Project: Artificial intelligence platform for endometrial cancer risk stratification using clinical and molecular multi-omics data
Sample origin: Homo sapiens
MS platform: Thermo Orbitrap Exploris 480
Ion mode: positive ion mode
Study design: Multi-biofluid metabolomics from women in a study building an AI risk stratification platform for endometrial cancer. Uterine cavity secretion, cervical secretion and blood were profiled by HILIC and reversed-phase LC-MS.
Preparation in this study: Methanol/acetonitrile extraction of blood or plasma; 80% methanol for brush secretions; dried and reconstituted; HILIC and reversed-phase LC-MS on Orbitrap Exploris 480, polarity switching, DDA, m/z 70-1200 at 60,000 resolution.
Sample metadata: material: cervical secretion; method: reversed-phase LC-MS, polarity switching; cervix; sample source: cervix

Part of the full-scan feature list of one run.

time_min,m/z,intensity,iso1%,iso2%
4.42,874.363,5.8e5,-,-
4.42,646.329,5.5e5,-,-
4.43,688.909,4.8e6,63,-
4.43,95.710,4.1e6,-,-
4.43,95.682,3.5e6,-,-
4.43,575.303,3.4e6,28,-
4.43,95.738,3.3e6,-,-
4.43,867.380,2.9e6,-,-
4.43,95.654,2.1e6,-,-
4.43,95.766,2.1e6,-,-
4.43,870.872,2.0e6,-,-
4.43,669.837,1.8e6,87,-
4.43,1155.839,1.6e6,-,-
4.43,870.621,1.5e6,99,-
4.43,597.285,1.3e6,-,-
4.43,1156.172,1.3e6,-,-
4.43,95.794,1.2e6,-,-
4.43,748.388,1.1e6,-,-
4.43,181.028,9.9e5,-,-
4.43,787.126,9.9e5,-,-
4.43,854.869,9.5e5,-,-
4.43,123.080,7.7e5,-,-
4.43,889.403,5.9e5,-,-
4.44,675.503,3.2e6,-,-
4.44,93.709,3.1e6,-,-
4.44,848.871,2.9e6,133,-
4.44,93.737,2.9e6,-,-
4.44,674.702,2.8e6,-,-
4.44,848.621,2.7e6,133,-
4.44,93.765,2.5e6,-,-
4.44,601.822,2.4e6,67,-
4.44,675.704,2.2e6,-,-
4.44,401.262,1.9e6,-,-
4.44,93.793,1.6e6,-,-
4.44,1131.827,1.6e6,-,-
4.44,93.681,1.6e6,-,-
4.44,843.837,1.3e6,-,-
4.44,374.697,1.1e6,-,-
4.44,875.114,1.1e6,-,-
4.44,789.445,1.0e6,-,-
4.44,628.295,9.8e5,-,-
4.44,852.613,9.8e5,149,-
4.44,93.820,9.2e5,-,-
4.44,1132.493,8.9e5,-,-
4.44,564.266,8.5e5,-,-
4.44,871.373,8.5e5,-,-
4.44,120.081,7.9e5,-,-
4.44,277.118,7.3e5,-,-
4.44,875.247,6.9e5,-,-
4.44,216.032,6.3e5,-,-
4.44,93.848,6.1e5,-,-
4.44,839.621,6.1e5,-,-
4.44,95.821,5.8e5,-,-
4.45,866.630,4.8e6,95,-
4.45,1147.510,4.7e6,160,-
4.45,1123.831,4.0e6,230,-
4.45,866.380,2.7e6,-,-
4.45,784.489,2.4e6,45,-
4.45,313.155,1.9e6,-,-
4.45,392.748,1.8e6,-,-
4.45,633.321,1.7e6,75,-
4.45,1132.163,1.5e6,-,-
4.45,139.112,1.2e6,-,-
4.45,167.107,1.2e6,-,-
4.45,854.618,1.1e6,62,-
4.45,107.086,1.1e6,-,-
4.45,874.846,1.1e6,-,-
4.45,373.245,1.1e6,-,-
4.45,1131.158,1.0e6,163,-
4.45,121.101,8.4e5,-,-
4.45,787.378,6.8e5,-,-
4.45,518.318,6.1e5,-,-
4.45,191.995,5.5e5,-,-
4.45,195.123,5.5e5,-,-
4.46,81.521,8.6e5,-,-
4.46,546.348,6.0e5,-,-
4.46,875.365,6.0e5,-,-
4.47,674.902,4.6e6,31,-
4.47,84.081,2.4e6,-,-
4.47,852.864,1.6e6,86,-
4.47,1155.507,1.5e6,-,-
4.47,690.110,1.5e6,-,-
4.47,675.007,1.1e6,73,-
4.47,174.021,7.8e5,-,-
4.47,298.162,5.8e5,-,-
4.48,423.275,2.3e6,42,-
4.48,282.131,8.7e5,-,-
4.48,99.531,8.5e5,-,-
4.48,646.328,7.6e5,-,-
4.48,117.022,6.9e5,-,-
4.49,82.537,2.6e6,-,-
4.49,658.388,1.7e6,-,-
4.49,968.988,1.4e6,95,-
4.49,828.515,1.3e6,-,-
4.49,562.344,1.3e6,71,-
4.49,176.023,8.8e5,-,-
4.49,693.368,8.7e5,-,-
4.49,211.144,8.6e5,-,-
4.49,784.442,6.9e5,-,-
4.49,875.047,6.0e5,-,-
